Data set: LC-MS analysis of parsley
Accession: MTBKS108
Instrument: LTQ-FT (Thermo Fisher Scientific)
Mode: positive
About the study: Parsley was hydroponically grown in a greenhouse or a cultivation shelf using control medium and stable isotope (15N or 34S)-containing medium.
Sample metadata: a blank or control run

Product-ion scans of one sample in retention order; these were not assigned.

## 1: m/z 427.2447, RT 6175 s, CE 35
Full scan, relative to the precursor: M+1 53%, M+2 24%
> 60 %: m/z 315.1823
25–60 %: m/z 166.9367 / 409.4499
5–25 %: m/z 189.1001 / 301.2539 / 353.4215 / 367.2700 / 381.3194 / 393.6646 / 411.4122
≤ 5 %: m/z 155.0712 / 184.1420 / 197.1391 / 253.1954 / 279.1389 / 358.2899 / 391.2683 / 412.0146

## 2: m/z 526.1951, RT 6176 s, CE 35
> 60 %: m/z 494.4699 / 507.3467 / 508.3429
25–60 %: m/z 279.0656 / 353.1896 / 437.4014 / 459.0046 / 465.2285 / 467.3417 / 468.2241 / 477.2711 / 482.1816
5–25 %: m/z 311.2719 / 323.3063 / 393.3616 / 425.1843 / 481.4575 / 495.3083

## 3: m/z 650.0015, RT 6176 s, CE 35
> 60 %: m/z 589.5673 / 592.9345 / 593.5729 / 631.5336
25–60 %: m/z 561.4218 / 587.4226 / 591.4131
5–25 %: m/z 424.1998 / 459.4215 / 461.4192 / 477.3860 / 481.5054 / 491.5530 / 533.5266 / 535.0793 / 545.3033 / 575.3890 / 632.4626

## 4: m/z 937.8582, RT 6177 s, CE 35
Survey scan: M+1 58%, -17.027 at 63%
> 60 %: m/z 417.1616 / 430.9996
25–60 %: m/z 433.2371 / 685.5626
5–25 %: m/z 317.2609 / 347.2987 / 371.2876 / 373.3148 / 415.1880 / 451.3257 / 487.2966 / 587.4164 / 637.6353 / 659.3215 / 727.7260 / 777.6904 / 907.8461 / 920.5696

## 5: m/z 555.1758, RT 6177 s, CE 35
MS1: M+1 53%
> 60 %: m/z 495.2980 / 537.2617
25–60 %: m/z 309.1719 / 467.3325 / 494.3815 / 497.3544 / 505.3608 / 523.4108 / 536.3768
5–25 %: m/z 323.1339 / 341.0051 / 351.2005 / 383.4457 / 411.3021 / 423.4102 / 425.2990 / 466.3568 / 496.3777

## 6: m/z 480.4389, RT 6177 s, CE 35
> 60 %: m/z 392.3081 / 420.2918 / 422.3269 / 424.2722
25–60 %: m/z 321.0875 / 368.2840 / 393.3629 / 406.3683 / 408.2622 / 418.2478 / 421.2620 / 423.2572 / 434.4075 / 461.9627
5–25 %: m/z 220.2025 / 435.3279 / 437.3799 / 444.4536

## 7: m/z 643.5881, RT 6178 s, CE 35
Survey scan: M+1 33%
> 60 %: m/z 625.6081
25–60 %: m/z 555.4696 / 583.4556 / 585.4461 / 599.5219
5–25 %: m/z 325.3796 / 335.3414 / 353.3753 / 423.4533 / 441.1123 / 471.3530 / 485.3753 / 497.2378 / 569.3921 / 581.7128 / 609.4278 / 611.3881 / 615.6769

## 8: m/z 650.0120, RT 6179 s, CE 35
> 60 %: m/z 589.4789 / 593.4216 / 631.4482
25–60 %: m/z 561.4283 / 591.3066 / 592.4213 / 632.5932
5–25 %: m/z 425.2310 / 461.2325 / 475.4362 / 491.4664 / 531.4746 / 533.4155 / 535.5214 / 537.4957 / 575.4250 / 587.4054 / 603.5124

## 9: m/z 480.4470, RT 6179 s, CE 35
> 60 %: m/z 422.2116 / 462.5103
25–60 %: m/z 368.2574 / 418.5143 / 420.4258 / 424.3064 / 463.3631
5–25 %: m/z 184.8445 / 253.2030 / 307.1757 / 350.6752 / 367.0288 / 379.0176 / 392.3860 / 393.3854 / 396.3101 / 405.4255 / 423.2132

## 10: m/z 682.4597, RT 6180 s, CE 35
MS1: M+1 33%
> 60 %: m/z 551.1363 / 665.4172
25–60 %: m/z 595.3065 / 609.4330 / 623.5440 / 639.5617 / 651.6045
5–25 %: m/z 227.1100 / 421.4323 / 451.2048 / 463.1201 / 495.4551 / 510.8667 / 535.3483 / 553.4963 / 581.3408 / 589.6765 / 625.4260

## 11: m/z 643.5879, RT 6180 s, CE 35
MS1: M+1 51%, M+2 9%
> 60 %: m/z 585.4221 / 625.4113
25–60 %: m/z 555.4621 / 599.4011
5–25 %: m/z 335.3445 / 353.2438 / 425.0952 / 441.3380 / 453.2744 / 455.2217 / 495.3978 / 529.5042 / 541.2455 / 543.5858 / 581.6368 / 582.9536 / 597.5961 / 613.7320

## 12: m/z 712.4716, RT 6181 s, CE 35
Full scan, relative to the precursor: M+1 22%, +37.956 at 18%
> 60 %: m/z 638.2665 / 651.9830 / 693.5838 / 694.4319 / 695.2093
25–60 %: m/z 553.4706 / 566.6323 / 594.6042 / 605.8664 / 627.3612 / 653.7151 / 662.2159 / 666.4352 / 667.3444 / 668.4254 / 677.5145 / 680.3734 / 681.3002

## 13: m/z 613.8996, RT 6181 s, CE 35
> 60 %: m/z 481.2288 / 525.3358 / 553.2803 / 595.4738
25–60 %: m/z 221.2285 / 367.2748 / 421.1083 / 425.4498 / 479.3356 / 539.3790 / 554.7915 / 555.6385 / 581.5250
5–25 %: m/z 309.1225 / 339.3203 / 383.2127 / 515.3547 / 567.3487

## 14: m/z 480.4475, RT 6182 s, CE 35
> 60 %: m/z 462.2370 / 463.2847
25–60 %: m/z 364.4409 / 368.2888 / 422.2847 / 423.3773 / 424.3121
5–25 %: m/z 347.3861 / 349.1964 / 351.1351 / 367.2858 / 380.2552 / 391.4200 / 411.1860 / 417.0230 / 420.2910 / 421.2523 / 436.4537

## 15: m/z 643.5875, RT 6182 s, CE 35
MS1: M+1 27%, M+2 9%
> 60 %: m/z 585.5328 / 625.5142
25–60 %: m/z 555.5513 / 581.4830 / 583.3610 / 599.5281
5–25 %: m/z 371.3586 / 381.2476 / 439.1307 / 499.3654 / 513.1426 / 515.4941 / 541.4623 / 547.6792 / 554.8349 / 569.1365 / 569.7390 / 615.2463

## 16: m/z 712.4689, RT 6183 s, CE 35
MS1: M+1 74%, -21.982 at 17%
> 60 %: m/z 693.6011 / 694.4684
25–60 %: m/z 381.0414 / 416.3569 / 431.6650 / 522.2864 / 525.6296 / 555.8085 / 564.4615 / 585.2458 / 591.5536 / 624.2914 / 628.0942 / 649.4911 / 652.5587 / 662.7294 / 695.3707
5–25 %: m/z 293.3500

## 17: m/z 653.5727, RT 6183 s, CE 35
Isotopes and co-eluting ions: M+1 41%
> 60 %: m/z 383.2723 / 384.3554 / 636.4702
25–60 %: m/z 201.1814 / 243.2959 / 355.2590 / 637.5515
5–25 %: m/z 188.9573 / 233.0306 / 325.1142 / 333.2709 / 389.8619 / 401.3798 / 402.2311 / 539.6216 / 552.7358 / 596.6478 / 604.9267

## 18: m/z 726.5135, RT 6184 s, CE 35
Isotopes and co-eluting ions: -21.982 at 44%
> 60 %: m/z 695.4453
5–25 %: m/z 311.2151 / 536.6255 / 594.0436 / 639.1672 / 647.3696 / 666.5923 / 667.4549 / 682.3549 / 694.7526 / 708.5547 / 709.7148
≤ 5 %: m/z 452.3975 / 624.2947 / 625.5758 / 661.4008 / 665.8167 / 683.5377

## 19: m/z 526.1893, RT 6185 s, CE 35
> 60 %: m/z 507.3620 / 508.2850
25–60 %: m/z 335.4153 / 393.2648 / 437.2874 / 465.3528 / 466.3030
5–25 %: m/z 251.2431 / 295.3113 / 309.1519 / 325.2338 / 438.2872 / 451.3998 / 459.3461 / 467.4701 / 479.1823 / 495.4943 / 509.1688

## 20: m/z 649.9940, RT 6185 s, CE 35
> 60 %: m/z 593.3414 / 631.4567
25–60 %: m/z 575.4547 / 587.6370 / 589.5775 / 591.3561
5–25 %: m/z 424.2830 / 480.2028 / 481.2412 / 491.2914 / 517.3264 / 519.4125 / 535.3314 / 537.4215 / 561.5126 / 592.4294 / 603.5637 / 632.5578

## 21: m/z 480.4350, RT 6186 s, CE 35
> 60 %: m/z 462.5519
25–60 %: m/z 424.3275 / 463.3929
5–25 %: m/z 317.2849 / 347.2169 / 348.2876 / 378.2009 / 392.3038 / 402.0023 / 406.3489 / 418.4497 / 419.4005 / 420.2435 / 421.3917 / 422.2547 / 423.1227 / 425.4099 / 436.4571

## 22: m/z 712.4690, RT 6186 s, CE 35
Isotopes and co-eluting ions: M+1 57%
> 60 %: m/z 694.5684
25–60 %: m/z 651.5192 / 652.4465 / 667.8211 / 669.6422 / 693.5640 / 695.6113
5–25 %: m/z 379.3829 / 564.2986 / 581.0567 / 615.8673 / 638.3196 / 653.7150 / 662.4144 / 667.2177 / 668.6801 / 677.4578 / 680.8760

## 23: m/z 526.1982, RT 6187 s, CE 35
> 60 %: m/z 494.4465 / 507.3380 / 508.3978
25–60 %: m/z 438.3915 / 452.1270 / 468.3173
5–25 %: m/z 253.0084 / 338.3741 / 371.1281 / 381.1747 / 394.3152 / 410.3684 / 466.5531 / 476.5719 / 477.3082 / 480.3084 / 493.7938 / 509.4256

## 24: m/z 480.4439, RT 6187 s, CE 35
> 60 %: m/z 462.3568
25–60 %: m/z 420.0808 / 422.1920 / 423.2656 / 463.4926
5–25 %: m/z 291.2706 / 294.0708 / 308.2834 / 334.3212 / 363.3685 / 381.2238 / 392.2761 / 393.3087 / 407.4322 / 421.1859 / 424.0566 / 434.3026 / 444.4365

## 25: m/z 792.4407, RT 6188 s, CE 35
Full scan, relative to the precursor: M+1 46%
> 60 %: m/z 774.6432
25–60 %: m/z 604.7260 / 645.6661 / 676.5871 / 704.6203 / 731.4221 / 732.6517 / 773.7837
5–25 %: m/z 504.5340 / 560.3727 / 580.8154 / 617.5014 / 659.6569 / 688.3842 / 733.7497 / 742.7963 / 746.7802 / 757.1098

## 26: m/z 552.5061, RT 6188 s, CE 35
> 60 %: m/z 534.4360
25–60 %: m/z 492.2228 / 494.2983 / 496.1472
5–25 %: m/z 253.1642 / 298.3218 / 306.2499 / 424.4116 / 448.3853 / 450.2922 / 451.2961 / 464.1912 / 478.2368 / 488.2983 / 493.5144 / 495.2634 / 503.3656 / 507.4980

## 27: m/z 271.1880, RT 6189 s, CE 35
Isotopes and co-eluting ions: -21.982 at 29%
> 60 %: m/z 253.0446
25–60 %: m/z 181.1582 / 213.2230 / 215.0607 / 228.2260
5–25 %: m/z 93.0881 / 95.1342 / 102.8941 / 120.0931 / 123.0046 / 125.0823 / 143.1456 / 147.1793 / 173.2056 / 183.1132 / 185.2164 / 211.9838 / 243.0139

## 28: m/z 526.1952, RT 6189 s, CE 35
> 60 %: m/z 465.4073 / 494.3286 / 507.4110 / 508.4949
25–60 %: m/z 337.2045 / 351.1821 / 420.2484 / 466.8763 / 468.3262 / 476.3633 / 489.4128 / 494.9540 / 509.3807
5–25 %: m/z 203.0806 / 412.4186 / 464.2560 / 482.4108 / 490.3755

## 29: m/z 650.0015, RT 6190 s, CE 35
> 60 %: m/z 589.5302 / 593.2628 / 631.4539
25–60 %: m/z 561.4152 / 575.4411 / 591.4331 / 632.5969
5–25 %: m/z 461.2759 / 475.3470 / 491.3694 / 517.3499 / 531.4274 / 533.4070 / 547.3787 / 549.3830 / 587.5175 / 592.4060 / 603.3227

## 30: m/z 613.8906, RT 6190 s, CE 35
> 60 %: m/z 553.3492 / 595.4269
25–60 %: m/z 293.0045 / 409.2172 / 425.3123 / 481.1227 / 483.2986 / 495.2161 / 509.3718 / 525.2569 / 555.3358 / 569.6616 / 577.2222 / 596.6798
5–25 %: m/z 367.3447 / 369.3289 / 441.3748 / 539.4367

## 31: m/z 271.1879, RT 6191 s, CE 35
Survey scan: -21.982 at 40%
> 60 %: m/z 253.1112
25–60 %: m/z 254.2335
5–25 %: m/z 112.9315 / 137.0993 / 185.9793 / 201.2379 / 213.8133 / 215.1115 / 223.2570 / 225.0708 / 229.0998
≤ 5 %: m/z 110.9318 / 123.1163 / 145.0790 / 149.0745 / 171.1032 / 227.2579 / 256.0511

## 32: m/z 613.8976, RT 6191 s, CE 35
> 60 %: m/z 553.3434 / 555.3723 / 595.4409
25–60 %: m/z 539.3530 / 569.7108 / 596.4315
5–25 %: m/z 293.1360 / 297.0619 / 309.2535 / 367.1592 / 399.4882 / 465.3682 / 469.3380 / 481.3173 / 495.2928 / 511.2899 / 525.2736 / 565.5447

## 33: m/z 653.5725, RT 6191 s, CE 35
> 60 %: m/z 383.2298 / 635.4285
25–60 %: m/z 401.2586 / 593.4758 / 595.4172
5–25 %: m/z 215.0035 / 333.1660 / 351.3642 / 371.3588 / 373.0985 / 423.1384 / 425.4689 / 493.2526 / 521.3922 / 565.4644 / 579.2846 / 634.6577 / 636.1619

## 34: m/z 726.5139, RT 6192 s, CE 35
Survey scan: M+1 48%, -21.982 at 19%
> 60 %: m/z 695.2607
5–25 %: m/z 537.7513 / 560.3920 / 639.3575 / 647.6777 / 652.2670 / 666.3806 / 694.5309 / 708.7804 / 709.7338
≤ 5 %: m/z 459.3100 / 526.5917 / 594.5900 / 623.2130 / 624.8351 / 638.7333 / 664.5333 / 681.4387

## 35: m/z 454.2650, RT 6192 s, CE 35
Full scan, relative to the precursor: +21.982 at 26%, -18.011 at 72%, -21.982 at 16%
> 60 %: m/z 436.2456
25–60 %: m/z 281.0262 / 366.2382 / 394.3528 / 396.3215 / 409.3776
5–25 %: m/z 252.1405 / 278.0912 / 297.1285 / 307.3797 / 309.0472 / 339.3679 / 377.3400 / 380.1198 / 387.3789 / 392.2315 / 408.6679 / 418.1847

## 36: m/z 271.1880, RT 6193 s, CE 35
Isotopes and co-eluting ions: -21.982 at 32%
> 60 %: m/z 213.2427 / 252.9186
25–60 %: m/z 153.0141 / 157.0901 / 197.0942 / 201.1628 / 210.8577 / 225.2065
5–25 %: m/z 131.0009 / 159.0855 / 172.0962 / 198.2506 / 215.2395 / 243.3035 / 254.2629 / 255.0831

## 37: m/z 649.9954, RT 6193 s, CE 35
> 60 %: m/z 593.4167 / 631.3747
25–60 %: m/z 561.4494 / 575.5353 / 589.5251 / 591.2878 / 632.5771
5–25 %: m/z 419.4354 / 461.3614 / 477.2073 / 480.7692 / 503.4014 / 519.1928 / 531.5475 / 533.4387 / 535.5187 / 587.5994 / 603.4323

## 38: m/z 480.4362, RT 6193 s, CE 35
> 60 %: m/z 462.4108
25–60 %: m/z 368.3297 / 420.3869 / 463.3423
5–25 %: m/z 309.3224 / 348.8355 / 363.1609 / 366.1732 / 378.7114 / 380.2723 / 392.3984 / 393.3242 / 419.3421 / 421.2504 / 422.2299 / 423.3394 / 434.2672 / 439.7373

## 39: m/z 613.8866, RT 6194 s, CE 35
> 60 %: m/z 525.4592 / 553.4491 / 555.3848 / 595.3951
25–60 %: m/z 323.2395 / 325.3107 / 337.2531 / 351.3065 / 425.3915 / 441.2742 / 453.1700 / 469.2793 / 481.1381 / 483.3101 / 539.3949 / 567.5097 / 581.4676 / 596.3998

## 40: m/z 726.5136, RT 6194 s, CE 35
> 60 %: m/z 695.2636
5–25 %: m/z 639.3436 / 652.4700 / 708.0534 / 708.7356 / 709.5391
≤ 5 %: m/z 320.6780 / 419.4802 / 463.0010 / 480.4151 / 554.0989 / 557.6712 / 638.1990 / 666.7033 / 668.4632 / 676.5155 / 680.7192 / 690.7628

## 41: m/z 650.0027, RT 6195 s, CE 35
> 60 %: m/z 589.4747 / 631.4241
25–60 %: m/z 561.3715 / 591.4711 / 593.1023 / 632.5147
5–25 %: m/z 403.4525 / 424.1116 / 461.3718 / 475.2585 / 477.5132 / 491.3872 / 501.3519 / 547.4773 / 575.5752 / 587.5414 / 603.4377 / 619.6694

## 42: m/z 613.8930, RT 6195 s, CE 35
> 60 %: m/z 595.4301
25–60 %: m/z 367.2430 / 539.0811 / 553.5198 / 555.2028
5–25 %: m/z 237.1892 / 295.2633 / 327.3373 / 381.0574 / 425.1603 / 441.4462 / 481.1615 / 495.4210 / 525.1667 / 552.8907 / 567.4373 / 569.4821 / 596.4994

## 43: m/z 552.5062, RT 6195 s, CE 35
> 60 %: m/z 534.4498
25–60 %: m/z 464.1975 / 478.2302 / 492.4231 / 494.4061 / 496.4276 / 535.4118
5–25 %: m/z 396.3052 / 438.3275 / 450.2951 / 475.4635 / 485.2071 / 491.3880 / 495.3857 / 503.1711 / 507.1306 / 516.2634 / 521.1678

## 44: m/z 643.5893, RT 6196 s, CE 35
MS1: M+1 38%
> 60 %: m/z 626.6041
25–60 %: m/z 584.4114 / 586.4075 / 600.7239
5–25 %: m/z 253.0269 / 280.2657 / 295.3130 / 410.4621 / 527.3208 / 544.6445 / 555.4157 / 556.4387 / 582.5078 / 587.3130 / 587.9142 / 598.6437 / 608.7459 / 627.7191

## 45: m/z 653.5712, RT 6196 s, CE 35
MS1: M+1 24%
> 60 %: m/z 383.3536 / 593.3834 / 635.5884
25–60 %: m/z 215.1076 / 267.0742 / 401.1421 / 407.0576 / 465.3113 / 493.3886 / 521.3600 / 565.2906 / 579.3661 / 595.3873
5–25 %: m/z 229.0945 / 351.2936 / 495.3122 / 501.4191 / 539.3566

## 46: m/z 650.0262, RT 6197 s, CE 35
> 60 %: m/z 589.5806 / 631.5109
25–60 %: m/z 575.4280 / 593.4144
5–25 %: m/z 419.4261 / 433.2497 / 461.4711 / 475.4584 / 491.5725 / 517.3440 / 519.6090 / 531.4948 / 547.5024 / 561.4365 / 587.5691 / 591.3749 / 603.4405 / 632.6791

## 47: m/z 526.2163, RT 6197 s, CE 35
> 60 %: m/z 466.3390 / 507.4145 / 508.3705
25–60 %: m/z 235.1245 / 295.1729 / 351.2010 / 353.1623 / 437.6667 / 465.2758 / 467.5579 / 494.3347
5–25 %: m/z 260.8529 / 354.1985 / 449.1116 / 451.3586 / 489.7101 / 495.3955 / 509.3786

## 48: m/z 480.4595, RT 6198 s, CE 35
> 60 %: m/z 462.2486
25–60 %: m/z 418.4927 / 422.3610 / 423.3443
5–25 %: m/z 207.0041 / 267.2385 / 308.2605 / 333.3695 / 366.3009 / 368.0601 / 391.2718 / 392.4662 / 393.2986 / 404.3732 / 406.3849 / 420.2946 / 449.2603 / 463.3828

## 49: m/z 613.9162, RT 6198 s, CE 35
> 60 %: m/z 595.2831
25–60 %: m/z 293.1976 / 365.2585 / 441.4240 / 483.3771 / 525.2686 / 539.2085 / 553.4749 / 555.4443 / 567.6241 / 569.4495 / 596.4189
5–25 %: m/z 309.3544 / 381.2012 / 383.2620 / 395.4737 / 439.2141 / 499.3699

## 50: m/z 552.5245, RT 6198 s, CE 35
> 60 %: m/z 478.3666 / 492.2357 / 534.4894
25–60 %: m/z 337.3458 / 420.2391 / 433.9908 / 462.3682 / 493.3708 / 494.2870 / 496.3627 / 503.4206 / 506.5341 / 516.3793 / 521.3342 / 535.3277
5–25 %: m/z 294.3145 / 366.1308 / 436.4009

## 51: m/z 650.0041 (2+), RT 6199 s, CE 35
> 60 %: m/z 589.4950 / 631.5637
25–60 %: m/z 561.3723 / 575.4628 / 591.5375
5–25 %: m/z 433.4138 / 463.3634 / 475.5510 / 489.3473 / 517.5235 / 531.5253 / 533.4566 / 547.4174 / 587.5132 / 593.4035 / 603.2429 / 605.5483 / 632.5413

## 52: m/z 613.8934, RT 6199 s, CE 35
> 60 %: m/z 481.3123 / 595.5018
25–60 %: m/z 291.2371 / 309.1122 / 323.0277 / 367.2610 / 383.1963 / 423.4672 / 467.4661 / 483.3124 / 513.3885 / 525.2999 / 539.3804 / 553.3845 / 555.5276 / 596.5155
5–25 %: m/z 293.3416 / 551.4042

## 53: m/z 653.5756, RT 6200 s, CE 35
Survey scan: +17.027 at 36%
> 60 %: m/z 383.3830 / 593.5909 / 635.7960
25–60 %: m/z 351.2780 / 365.2987 / 407.1364 / 419.0360 / 421.4465 / 423.2816 / 521.4319 / 565.3543 / 579.3253 / 635.1619
5–25 %: m/z 215.0856 / 333.2923 / 355.0538 / 461.2154 / 595.3267

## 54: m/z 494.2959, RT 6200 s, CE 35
> 60 %: m/z 476.4467
25–60 %: m/z 270.2852 / 298.2087 / 358.3661 / 420.2184 / 434.3242 / 436.3491 / 441.3036 / 450.2292 / 475.8042
5–25 %: m/z 242.2816 / 348.4271 / 390.2219 / 418.2959 / 432.4050 / 445.2098 / 448.2427 / 459.1303

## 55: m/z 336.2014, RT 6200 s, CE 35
> 60 %: m/z 318.3316
25–60 %: m/z 260.2921 / 278.1792
5–25 %: m/z 168.0133 / 180.2232 / 182.0475 / 209.0395 / 216.1060 / 223.0447 / 252.3019 / 265.1152 / 277.1862 / 290.1748 / 291.0625 / 292.1061 / 301.3593 / 317.2053 / 319.2036

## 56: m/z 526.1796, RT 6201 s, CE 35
> 60 %: m/z 507.4296 / 508.7000
25–60 %: m/z 353.3487 / 465.4928 / 494.4415
5–25 %: m/z 195.2202 / 253.1591 / 278.1707 / 280.1049 / 319.1548 / 337.1299 / 352.4026 / 379.3570 / 412.1567 / 437.3470 / 463.4609 / 466.5482 / 480.3098

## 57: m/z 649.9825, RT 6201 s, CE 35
> 60 %: m/z 589.5500 / 631.4333
25–60 %: m/z 575.4171 / 591.5538 / 593.4134 / 632.5335
5–25 %: m/z 389.2060 / 403.2943 / 461.2371 / 477.2603 / 491.4401 / 519.3581 / 531.4901 / 533.3995 / 561.4121 / 587.5661 / 588.8475 / 603.3932

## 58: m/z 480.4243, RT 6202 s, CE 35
> 60 %: m/z 462.3327
25–60 %: m/z 368.2468 / 420.3060 / 422.2646
5–25 %: m/z 277.2645 / 295.0610 / 364.1042 / 377.3289 / 378.3969 / 392.2818 / 393.2321 / 406.1448 / 417.0637 / 418.1501 / 424.1588 / 444.0666 / 449.4061 / 463.3575

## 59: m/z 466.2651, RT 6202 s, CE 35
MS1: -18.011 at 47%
> 60 %: m/z 447.4787 / 448.2982
25–60 %: m/z 378.2684 / 406.3394 / 449.4209
5–25 %: m/z 236.2262 / 248.2609 / 269.8427 / 293.2397 / 319.7806 / 348.2604 / 361.4017 / 404.2478 / 407.4622 / 408.2660 / 420.3223 / 421.4060 / 435.1973

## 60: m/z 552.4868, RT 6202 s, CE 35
> 60 %: m/z 534.4777
25–60 %: m/z 464.4082 / 478.3680 / 492.3256 / 503.5396 / 506.6981
5–25 %: m/z 298.3225 / 329.0754 / 406.3246 / 436.4810 / 452.3433 / 479.4276 / 493.3270 / 494.3172 / 520.7698 / 521.4192 / 533.8159 / 535.3984
